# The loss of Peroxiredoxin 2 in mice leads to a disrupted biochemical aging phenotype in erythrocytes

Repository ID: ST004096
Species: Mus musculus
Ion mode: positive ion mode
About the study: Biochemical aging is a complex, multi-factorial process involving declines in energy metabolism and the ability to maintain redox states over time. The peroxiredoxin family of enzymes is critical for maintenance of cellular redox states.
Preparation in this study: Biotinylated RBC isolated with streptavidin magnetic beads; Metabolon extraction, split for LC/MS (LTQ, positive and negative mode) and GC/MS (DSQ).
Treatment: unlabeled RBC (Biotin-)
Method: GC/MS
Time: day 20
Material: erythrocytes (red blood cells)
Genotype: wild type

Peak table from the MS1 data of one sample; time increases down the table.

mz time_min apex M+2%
91.1 9.36 1.1e5 -
128.6 9.36 1.1e5 -
164.5 9.36 1.0e5 -
71.2 9.36 8.8e4 -
280.2 9.36 8.5e4 -
163.2 9.36 7.8e4 -
131.0 9.36 7.8e4 -
116.9 9.36 7.7e4 -
88.2 9.36 6.5e4 -
143.2 9.36 6.4e4 -
141.1 9.36 6.4e4 -
72.0 9.36 2.3e5 -
189.2 9.36 1.7e5 -
128.0 9.36 1.3e5 -
129.2 9.36 1.3e5 -
55.1 9.36 1.0e5 -
275.4 9.36 9.3e4 -
149.2 9.36 9.2e4 -
105.2 9.36 9.0e4 -
119.1 9.36 8.7e4 -
262.3 9.36 7.9e4 -
220.0 9.36 7.0e4 -
274.2 9.36 6.9e4 -
144.3 9.36 6.1e4 -
281.1 9.38 8.0e4 -
75.4 9.38 7.8e4 -
74.6 9.39 7.9e4 -
208.1 9.40 1.3e5 -
206.5 9.41 1.3e5 -
146.5 9.41 9.9e4 -
205.6 9.41 6.7e4 -
84.2 9.42 9.8e4 -
156.1 9.42 9.2e4 -
66.0 9.42 6.0e4 -
86.2 9.44 7.7e4 -
148.1 9.46 9.6e4 -
128.0 9.46 9.9e4 -
260.3 9.47 2.1e5 -
72.3 9.47 1.5e5 -
261.1 9.47 8.0e4 -
146.1 9.47 7.1e4 -
218.3 9.47 6.3e4 -
74.1 9.47 1.2e5 -
217.2 9.47 1.0e5 -
128.3 9.47 7.5e4 -
129.2 9.47 6.8e4 -
86.2 9.50 6.4e4 -
146.8 9.51 2.2e5 -
66.2 9.53 6.8e4 -
226.3 9.56 2.2e5 -
99.7 9.56 6.7e4 -
131.0 9.57 2.8e5 -
139.1 9.57 2.6e5 -
133.1 9.57 2.2e5 14
100.1 9.57 1.8e5 -
345.2 9.57 1.8e5 -
200.1 9.57 1.7e5 -
189.2 9.57 1.7e5 -
329.1 9.57 1.4e5 -
230.2 9.57 1.4e5 -
113.1 9.57 1.3e5 -
191.1 9.57 1.3e5 -
291.3 9.57 1.2e5 -
114.1 9.57 1.1e5 -
145.0 9.57 1.1e5 -
346.1 9.57 9.4e4 -
201.3 9.57 9.4e4 -
215.3 9.57 8.8e4 -
154.3 9.57 8.6e4 -
213.2 9.57 8.5e4 -
213.9 9.57 8.3e4 -
112.4 9.57 8.2e4 -
206.2 9.57 7.4e4 -
55.0 9.57 6.6e4 -
316.2 9.57 6.4e4 -
54.1 9.57 6.2e4 -
202.3 9.57 2.3e5 -
218.2 9.57 2.2e5 -
225.8 9.57 2.1e5 -
301.2 9.57 1.8e5 27
132.0 9.57 1.7e5 -
59.1 9.57 1.6e5 -
115.2 9.57 1.5e5 -
344.2 9.57 1.4e5 -
212.3 9.57 1.2e5 -
224.9 9.57 1.1e5 -
304.2 9.57 1.1e5 -
224.0 9.57 9.3e4 -
112.1 9.57 9.0e4 -
260.3 9.57 9.0e4 -
190.1 9.57 8.6e4 -
331.1 9.57 7.4e4 -
172.3 9.57 7.1e4 -
187.1 9.57 7.1e4 -
117.1 9.57 7.1e4 -
58.1 9.57 6.3e4 -
101.1 9.57 6.1e4 -
200.4 9.58 1.0e5 -
214.4 9.58 7.9e4 -
210.4 9.58 7.0e4 -
